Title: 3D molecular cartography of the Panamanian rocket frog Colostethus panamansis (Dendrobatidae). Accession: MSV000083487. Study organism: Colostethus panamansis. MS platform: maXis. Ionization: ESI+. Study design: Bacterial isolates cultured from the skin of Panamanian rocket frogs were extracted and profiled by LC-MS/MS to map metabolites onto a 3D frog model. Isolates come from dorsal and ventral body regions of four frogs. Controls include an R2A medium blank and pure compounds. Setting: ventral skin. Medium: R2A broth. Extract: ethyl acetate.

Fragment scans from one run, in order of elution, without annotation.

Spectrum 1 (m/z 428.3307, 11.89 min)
109.103 73
119.083 86
123.116 97
128.068 76
132.106 78
159.121 78
170.131 84
176.066 70
205.251 73
212.138 76
229.030 70
235.115 73
240.159 78
252.114 76
271.099 75
301.303 100
336.317 74
393.225 71

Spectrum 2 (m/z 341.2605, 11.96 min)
114.092 7
115.097 10
127.109 6
151.082 7
156.089 7
162.087 9
164.104 9
170.071 7
192.089 8
205.094 7
213.223 7
217.103 7
230.995 8
233.135 11
249.122 7
255.182 7
297.144 27
341.265 100

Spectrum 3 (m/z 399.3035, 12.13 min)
95.087 4
111.078 7
132.080 7
145.938 3
156.140 4
183.106 3
193.137 3
234.078 3
281.132 3
285.035 3
291.167 10
309.073 4
329.253 4
337.227 3
396.410 4
397.309 4
397.344 3
399.306 100

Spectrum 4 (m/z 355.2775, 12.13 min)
103.062 8
117.067 6
136.048 6
143.083 7
149.126 7
152.050 6
154.200 6
158.062 10
195.159 7
206.109 9
224.133 8
240.154 6
296.228 7
312.169 7
317.163 8
337.261 6
353.268 16
355.281 100

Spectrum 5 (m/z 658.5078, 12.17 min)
109.066 10
133.091 13
177.112 13
181.082 15
194.018 24
202.027 11
272.267 9
311.074 12
312.301 11
329.076 11
351.057 17
353.065 9
368.174 9
396.162 9
495.214 11
541.239 9
641.494 9
656.258 100

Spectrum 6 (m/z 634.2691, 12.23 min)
102.056 6
150.098 3
172.039 7
180.023 7
181.029 5
194.020 4
198.035 14
287.072 3
289.086 25
290.085 3
301.071 3
329.079 100
330.080 7
361.025 3
374.174 9
402.172 8
501.239 3
631.548 4

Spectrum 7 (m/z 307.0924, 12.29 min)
99.008 12
102.055 13
104.052 93
112.039 11
116.036 20
124.040 9
130.049 15
133.031 97
150.058 100
154.051 29
158.044 42
160.042 8
171.076 48
200.058 24
217.077 7
219.080 14
265.087 25
305.156 8

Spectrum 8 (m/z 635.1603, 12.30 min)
130.050 2
149.131 2
172.040 13
180.026 10
196.053 2
198.038 16
216.055 2
287.069 4
289.086 14
311.293 2
329.078 100
330.082 15
331.079 6
374.167 2
402.169 3
403.167 2
633.149 3
633.446 8

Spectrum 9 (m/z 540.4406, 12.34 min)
127.089 8
133.087 13
168.055 7
194.016 8
250.097 6
257.219 7
281.298 22
282.280 100
283.282 26
284.295 9
285.037 9
299.302 18
311.148 6
327.203 18
329.073 8
461.280 12
462.298 6
486.307 7

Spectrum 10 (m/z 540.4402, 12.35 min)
114.052 8
132.104 7
133.084 22
174.016 8
177.117 12
281.294 17
282.279 100
283.282 37
284.289 8
299.302 14
300.298 8
311.290 12
327.202 15
333.045 12
338.165 8
348.160 8
461.263 8
538.446 8

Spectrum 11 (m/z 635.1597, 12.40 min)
104.053 1
172.039 10
174.041 1
180.025 12
198.037 22
241.058 2
252.026 1
287.068 5
289.085 4
290.086 1
329.020 1
329.077 100
330.079 13
331.077 5
332.081 2
357.070 1
633.157 2
633.446 3

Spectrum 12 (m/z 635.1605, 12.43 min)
172.041 11
173.041 1
180.026 12
181.032 2
198.036 17
223.062 1
227.037 1
287.066 3
301.063 2
329.077 100
330.079 16
331.075 8
356.066 2
357.064 2
358.063 2
359.063 2
633.148 7
635.152 4

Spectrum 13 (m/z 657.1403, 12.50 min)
156.024 3
165.159 4
194.021 80
195.021 9
196.019 3
241.052 3
263.041 4
289.059 5
307.072 3
329.074 11
330.087 3
333.047 20
334.064 4
351.060 100
352.063 10
353.059 5
495.230 11
542.244 3

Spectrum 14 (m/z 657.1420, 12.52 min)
156.027 3
180.028 6
194.021 76
196.012 4
220.018 3
239.205 3
255.226 3
264.050 4
329.076 14
331.067 5
333.046 19
350.149 3
351.059 100
352.061 10
352.145 4
353.058 6
495.231 4
523.221 4

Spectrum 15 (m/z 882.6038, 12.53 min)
97.029 1
123.117 1
125.128 2
127.040 2
145.048 2
299.210 2
299.258 100
300.260 15
301.265 2
373.033 3
523.471 39
524.474 13
525.483 2

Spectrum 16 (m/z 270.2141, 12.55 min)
109.064 11
112.079 18
140.106 23
141.086 7
144.042 9
149.108 8
167.122 18
168.101 51
169.056 9
190.053 8
195.134 10
207.150 25
223.146 12
224.136 15
225.159 100
226.145 26
227.146 8
230.149 8

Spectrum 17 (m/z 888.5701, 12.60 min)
221.122 3
253.101 3
299.250 11
300.258 12
301.263 7
326.057 4
329.078 5
352.053 3
367.030 3
523.476 4
524.472 11
525.479 6
526.466 3
584.207 3
589.517 14
645.340 21
646.355 14
888.571 100

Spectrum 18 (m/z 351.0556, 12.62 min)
104.012 8
150.057 6
164.125 5
194.021 100
201.024 16
219.146 7
220.155 6
232.152 5
248.176 6
259.075 6
263.161 7
264.046 10
289.052 6
294.151 7
303.020 7
307.166 10
308.331 7
333.049 11

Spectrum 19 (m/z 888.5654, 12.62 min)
191.063 3
194.022 3
199.133 3
291.048 5
299.247 6
300.261 12
301.260 3
307.111 4
351.052 5
523.462 4
524.460 4
525.484 6
582.230 4
583.204 6
583.266 3
589.510 7
645.341 22
888.578 100

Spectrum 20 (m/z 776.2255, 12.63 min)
167.051 15
223.065 31
224.067 16
225.044 12
281.049 11
285.008 29
299.059 45
300.064 29
355.071 100
356.068 25
357.063 31
359.030 47
360.027 16
371.097 52
415.038 11
429.088 33
430.093 19
445.125 13

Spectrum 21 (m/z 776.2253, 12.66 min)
167.053 16
223.064 35
225.041 14
281.048 12
285.012 11
297.084 12
299.061 57
300.062 15
355.070 100
356.070 35
357.065 25
359.030 56
360.031 10
361.025 10
371.101 26
373.078 11
429.089 24
445.116 10

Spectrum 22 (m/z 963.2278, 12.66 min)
172.067 1
173.113 1
194.021 16
298.964 1
316.177 1
329.074 5
333.043 3
345.049 1
351.059 100
352.062 12
353.053 4
427.195 1
656.259 10
657.149 6
657.259 6
657.341 1
658.257 2
659.176 1

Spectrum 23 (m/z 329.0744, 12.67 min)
112.074 7
119.087 5
120.991 6
126.039 5
135.116 5
156.029 7
171.076 7
172.040 14
173.040 7
180.029 31
198.002 5
198.035 100
198.075 6
200.044 5
206.118 8
286.112 8
287.068 29
329.078 56

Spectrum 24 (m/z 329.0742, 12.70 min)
115.039 6
126.125 6
143.083 6
156.027 17
172.041 36
179.104 7
180.026 27
181.028 5
198.036 100
199.041 15
210.091 5
241.061 12
252.033 6
284.160 5
287.066 24
288.066 8
327.183 6
329.075 35

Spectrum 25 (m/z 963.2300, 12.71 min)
194.024 10
299.063 2
329.078 9
333.048 5
334.055 2
349.048 2
351.060 100
352.063 16
353.059 10
354.065 2
373.048 2
656.263 12
657.146 6
657.252 5
657.286 3
658.130 1
659.254 1
659.374 2

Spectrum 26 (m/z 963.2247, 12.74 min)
194.021 14
195.024 3
329.076 6
330.078 1
333.051 5
334.049 2
351.061 100
352.057 17
353.057 7
373.043 2
592.351 1
656.252 13
657.140 3
657.252 3
658.150 3
658.270 2
659.293 2
960.223 1

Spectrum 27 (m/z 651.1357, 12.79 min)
109.105 9
150.056 20
180.024 8
188.035 10
198.038 13
213.121 9
233.048 8
247.155 7
281.073 21
282.291 13
287.061 9
289.085 36
307.096 8
329.076 34
345.053 100
347.056 17
351.058 8
522.263 7

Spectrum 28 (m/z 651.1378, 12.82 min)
102.054 12
130.058 10
150.057 10
180.030 11
188.033 12
198.042 14
281.075 27
289.086 16
290.090 10
291.091 11
297.066 11
329.070 18
331.071 10
345.051 100
346.052 10
347.054 21
351.060 16
402.168 14

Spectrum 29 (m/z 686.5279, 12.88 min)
104.039 16
150.051 22
154.124 17
167.051 20
177.111 16
189.087 14
223.067 28
267.040 15
268.003 16
329.076 100
330.092 19
359.024 32
380.092 19
380.142 21
383.072 20
549.500 18
669.520 14
681.969 14

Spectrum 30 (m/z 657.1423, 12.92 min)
159.012 5
172.037 4
180.026 4
194.020 100
195.023 9
196.016 5
201.028 6
241.056 4
263.043 5
289.052 4
329.078 13
333.050 18
349.171 5
351.058 99
352.060 14
353.055 10
373.039 5
495.222 5

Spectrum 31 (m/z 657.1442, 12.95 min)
159.012 2
180.024 3
194.021 83
195.027 3
196.017 3
198.041 3
201.023 7
220.019 3
241.054 3
263.043 3
289.059 3
291.043 2
329.078 8
333.047 16
351.059 100
352.062 14
353.063 7
353.227 2

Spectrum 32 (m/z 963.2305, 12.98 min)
194.022 13
329.080 5
333.046 6
349.042 2
351.060 100
352.062 13
353.057 4
369.071 1
373.043 1
656.249 7
657.148 5
657.253 1
658.155 1
658.264 2

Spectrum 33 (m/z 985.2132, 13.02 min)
209.988 4
329.080 13
330.073 5
351.058 12
369.046 7
369.130 9
372.713 5
373.040 100
374.044 18
375.026 5
375.057 6
678.253 6
679.130 34
679.252 5
680.127 5
680.280 7
681.286 5
705.206 4

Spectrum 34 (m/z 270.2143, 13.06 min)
98.061 8
112.083 5
126.097 7
140.105 16
140.139 6
167.119 16
168.102 29
169.110 8
179.116 8
195.135 7
196.102 5
207.150 22
210.112 6
224.155 7
225.158 100
226.152 27
227.137 7
270.215 13

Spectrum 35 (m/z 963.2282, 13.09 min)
194.022 15
329.075 3
333.048 4
334.061 1
349.043 3
351.060 100
352.062 13
353.058 6
656.260 5
657.151 4
657.271 2

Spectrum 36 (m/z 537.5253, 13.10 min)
133.035 2
151.099 2
170.081 2
194.018 8
198.097 2
254.239 2
265.081 2
281.295 15
282.278 100
283.281 15
299.301 19
300.310 3
309.095 2
352.073 2
461.277 2
475.229 2
535.273 3
537.527 2

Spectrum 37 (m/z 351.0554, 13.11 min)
99.091 4
150.056 13
158.042 5
167.087 4
171.103 4
176.993 4
179.119 4
193.138 8
194.021 100
196.018 6
201.025 26
213.161 4
220.021 6
241.051 4
246.021 6
265.161 4
269.066 4
307.179 7

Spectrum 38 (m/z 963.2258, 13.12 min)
194.023 18
195.024 2
196.022 1
329.079 3
330.079 2
333.047 6
334.060 2
351.061 100
352.062 14
353.057 4
354.072 1
373.042 1
656.255 2
657.149 4
657.252 3

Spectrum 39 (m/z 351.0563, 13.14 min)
104.010 8
110.069 5
150.058 9
159.048 7
160.040 6
180.026 8
182.014 6
194.022 100
195.023 11
195.075 5
196.024 12
201.025 17
241.056 13
245.037 5
263.043 7
265.037 6
278.278 6
333.044 13

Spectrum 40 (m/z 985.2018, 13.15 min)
309.097 3
329.079 15
330.088 5
341.016 6
351.067 7
352.063 3
357.066 4
367.033 8
373.041 100
374.055 9
375.034 10
418.136 4
678.236 6
679.135 27
679.234 4
680.138 10
681.119 9
718.088 3

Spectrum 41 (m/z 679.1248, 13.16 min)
194.017 6
281.002 7
287.145 6
329.074 17
351.057 11
352.065 5
355.023 10
371.158 4
373.042 100
374.045 16
375.029 5
495.269 15
545.287 5
551.329 14
552.339 10
607.391 15
608.388 6
663.451 6

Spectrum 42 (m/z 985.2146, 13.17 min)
194.025 2
295.099 3
329.076 12
330.077 4
331.071 2
345.036 3
351.058 4
352.061 2
367.016 3
368.034 3
369.029 8
373.041 100
374.050 13
375.041 8
678.221 5
679.132 27
680.160 5
681.140 4

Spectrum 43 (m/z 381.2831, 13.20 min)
99.025 7
112.072 8
123.084 7
125.078 8
143.067 7
149.063 10
168.102 7
225.158 16
234.109 35
237.088 7
263.137 8
263.181 7
279.173 15
291.171 59
292.175 11
336.229 73
337.230 16
381.280 100

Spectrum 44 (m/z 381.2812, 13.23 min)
178.083 12
178.122 9
180.104 14
182.117 9
192.097 10
198.977 6
206.118 17
208.096 7
226.171 6
234.112 31
235.110 12
236.123 8
279.165 14
291.167 85
292.168 12
336.226 49
337.233 12
381.285 100

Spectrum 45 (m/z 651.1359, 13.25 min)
172.040 7
186.015 15
188.098 9
194.022 11
197.054 12
198.036 19
222.145 11
281.080 21
289.085 24
292.195 8
327.050 8
329.081 26
345.054 100
346.059 20
347.049 17
351.057 20
373.033 10
462.358 9

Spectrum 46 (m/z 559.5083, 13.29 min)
115.073 6
152.067 6
194.016 17
198.033 16
212.105 7
224.066 8
226.074 8
227.122 6
258.071 8
284.994 6
329.070 10
350.209 6
351.060 11
352.055 7
353.280 7
412.166 8
542.447 6
559.513 100

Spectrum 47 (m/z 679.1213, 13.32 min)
150.062 6
194.017 5
270.236 4
329.077 9
351.056 5
355.031 8
369.136 4
370.044 4
373.040 100
374.038 6
375.041 7
493.252 4
495.271 7
551.326 6
591.265 4
591.316 4
607.396 12
663.440 4

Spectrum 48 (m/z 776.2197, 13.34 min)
167.057 16
223.065 41
225.047 13
267.003 16
281.050 10
285.011 33
299.060 47
300.057 19
355.068 100
356.069 46
357.065 12
359.029 42
360.029 12
361.025 11
371.100 24
372.098 11
373.093 13
429.088 19

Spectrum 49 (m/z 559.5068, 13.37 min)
127.054 29
153.096 38
184.093 30
192.068 24
193.155 28
194.023 100
212.038 24
329.074 72
330.092 27
349.026 32
351.066 87
361.148 27
373.041 28
381.315 24
386.978 28
407.203 26
471.273 31
512.463 24

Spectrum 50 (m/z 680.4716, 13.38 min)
194.024 8
198.033 6
329.075 16
351.058 8
355.027 8
373.041 100
374.041 15
375.032 6
439.204 5
495.261 66
496.266 17
497.273 5
551.331 56
552.329 12
607.393 24
608.400 13
663.450 26
664.465 9

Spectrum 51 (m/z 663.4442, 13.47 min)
194.022 18
195.021 9
197.075 6
212.044 7
351.066 9
353.053 11
356.139 7
359.128 8
383.140 9
439.201 26
440.205 6
495.262 100
496.273 25
551.329 61
552.333 17
607.392 32
608.396 13
663.451 11

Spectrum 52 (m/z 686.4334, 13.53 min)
97.099 12
155.126 12
172.033 9
189.111 9
194.018 9
198.042 20
209.181 10
272.973 10
329.085 51
337.109 10
340.240 10
341.209 10
351.057 12
359.264 9
381.133 10
552.325 15
597.529 9
686.434 100

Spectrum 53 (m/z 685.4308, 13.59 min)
97.070 11
104.051 7
145.097 9
151.059 8
196.013 8
227.146 7
243.086 8
329.081 35
351.065 14
375.051 13
377.049 8
380.133 9
381.293 11
495.286 10
496.266 7
608.392 9
682.284 11
685.435 100

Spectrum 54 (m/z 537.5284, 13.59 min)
132.104 4
141.066 4
159.015 5
175.014 4
194.018 7
195.026 8
198.039 7
222.107 5
223.127 4
281.294 11
282.278 100
283.277 32
294.146 6
299.308 16
329.085 4
462.053 4
465.152 4
537.528 6

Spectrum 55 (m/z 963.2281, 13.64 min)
194.021 14
196.021 1
329.081 4
333.052 4
334.047 1
351.059 100
352.061 13
353.057 6
373.044 2
656.259 4
657.144 6
658.157 2
961.680 1

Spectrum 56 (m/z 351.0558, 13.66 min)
99.005 6
104.991 10
117.989 15
133.033 12
150.060 7
182.023 6
194.021 100
195.020 8
196.018 18
201.026 19
220.023 10
220.159 6
234.116 5
241.058 5
243.072 6
246.011 5
305.053 5
307.156 6

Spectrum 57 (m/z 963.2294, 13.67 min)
194.024 17
329.079 3
333.047 4
349.049 2
351.059 100
352.062 15
353.056 7
373.035 3
656.270 2
657.153 5
658.150 2

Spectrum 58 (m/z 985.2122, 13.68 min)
259.078 3
325.075 3
329.077 10
330.075 3
355.036 3
367.026 6
367.050 6
368.026 3
369.036 10
370.044 6
373.041 100
374.048 16
375.038 9
678.051 3
679.139 20
680.129 8
681.119 5
798.027 3

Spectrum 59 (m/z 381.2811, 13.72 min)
112.074 8
126.094 18
133.087 8
166.079 9
167.131 6
178.081 8
180.111 15
206.117 9
225.164 7
225.179 8
234.110 11
235.110 8
263.132 8
291.170 45
295.181 6
322.215 7
336.226 50
381.286 100

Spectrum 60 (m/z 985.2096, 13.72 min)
209.115 2
209.998 3
329.081 12
333.042 3
351.063 5
367.032 8
369.034 7
373.041 100
373.155 2
374.048 6
375.044 3
677.112 3
679.129 19
679.322 4
680.142 10
681.122 3
682.145 3
717.099 2

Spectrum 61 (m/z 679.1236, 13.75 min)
180.024 5
194.022 11
241.060 6
314.003 3
329.083 11
351.064 4
355.032 5
371.135 3
373.042 100
374.042 12
375.044 6
439.208 4
495.259 8
551.340 7
552.339 5
607.393 9
608.398 5
664.454 4

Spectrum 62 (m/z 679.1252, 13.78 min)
173.076 3
194.018 6
311.041 5
329.081 11
330.074 4
351.057 10
355.031 5
373.042 100
373.101 4
374.041 13
375.035 6
439.193 3
493.748 3
495.262 11
496.271 8
551.323 8
552.347 3
607.383 7

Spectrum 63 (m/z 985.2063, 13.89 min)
194.016 1
327.058 2
329.076 8
330.085 1
351.058 8
368.046 1
369.044 3
373.041 100
373.105 1
374.042 14
375.040 8
679.133 23
680.133 5
681.128 5
683.134 3
701.115 2
723.091 4
725.092 2

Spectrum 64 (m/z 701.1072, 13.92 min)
172.040 9
180.025 7
194.020 98
195.027 12
201.022 10
274.014 8
329.079 16
333.049 9
351.058 100
352.056 11
353.056 9
373.040 74
374.048 6
393.007 6
544.069 29
545.078 7
698.947 11
701.109 28

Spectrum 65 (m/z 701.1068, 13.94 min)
194.021 59
223.058 4
274.006 5
285.008 4
329.075 7
333.047 20
351.060 58
352.060 11
355.069 5
373.042 100
374.043 10
375.044 5
413.042 4
544.071 42
545.083 6
546.073 4
699.510 3
701.107 20

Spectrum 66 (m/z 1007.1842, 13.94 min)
164.923 3
194.018 8
329.076 10
334.057 3
351.064 23
352.049 4
373.043 21
374.041 3
544.073 35
545.074 7
546.067 7
701.113 100
702.110 25
703.114 12
704.105 4
723.091 6
725.090 4
784.929 3

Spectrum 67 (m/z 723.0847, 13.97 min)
184.979 3
194.020 12
274.017 5
288.021 4
321.197 3
351.056 3
355.038 10
371.186 3
373.042 100
374.062 9
375.042 5
416.125 3
417.151 3
646.019 3
646.049 3
664.056 4
685.432 5
723.091 65

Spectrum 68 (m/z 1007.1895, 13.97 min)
194.020 5
327.060 3
329.076 6
333.049 3
351.059 27
352.060 8
373.040 14
375.044 3
389.018 3
544.075 33
545.077 8
683.091 3
701.110 100
702.116 20
703.101 12
704.113 4
723.089 11
724.086 3

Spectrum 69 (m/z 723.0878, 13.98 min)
194.022 5
204.009 3
274.007 5
286.120 2
333.055 2
351.058 6
355.032 5
373.042 100
374.042 9
375.035 4
376.044 3
395.025 4
413.029 4
417.132 3
646.028 3
664.059 6
705.088 4
723.093 72

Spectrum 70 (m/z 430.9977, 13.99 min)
184.978 6
192.042 6
192.069 4
194.015 8
204.007 5
214.996 4
230.060 5
234.011 8
258.013 6
274.007 7
276.035 11
305.043 5
311.040 7
314.003 8
355.029 17
371.164 4
373.043 100
374.059 6

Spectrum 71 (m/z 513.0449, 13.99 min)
116.011 4
184.966 4
194.019 13
236.029 4
274.015 8
276.017 6
288.034 5
302.975 6
311.038 6
347.058 8
355.038 8
356.033 6
373.042 100
374.035 8
375.041 6
395.036 7
511.200 5
513.050 5

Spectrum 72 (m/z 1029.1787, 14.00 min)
329.083 3
351.054 6
352.054 2
373.038 21
374.036 3
375.035 4
410.076 2
535.027 3
646.061 3
701.101 3
723.091 100
724.099 26
725.096 19
726.095 3
727.116 4
739.082 4
781.033 3
785.206 3

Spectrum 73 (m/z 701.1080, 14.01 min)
194.023 74
195.022 6
263.041 4
274.011 4
333.049 24
334.048 6
335.043 4
351.062 68
352.069 12
353.053 6
355.028 6
373.042 100
374.049 13
413.036 5
535.027 4
544.073 36
545.076 7
701.114 35

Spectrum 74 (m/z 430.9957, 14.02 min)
155.119 3
184.979 4
192.041 4
194.022 5
204.011 8
220.001 3
222.018 3
249.151 3
274.009 16
276.023 7
288.022 6
311.043 12
314.004 3
355.032 21
355.084 3
373.042 100
374.055 7
375.045 4
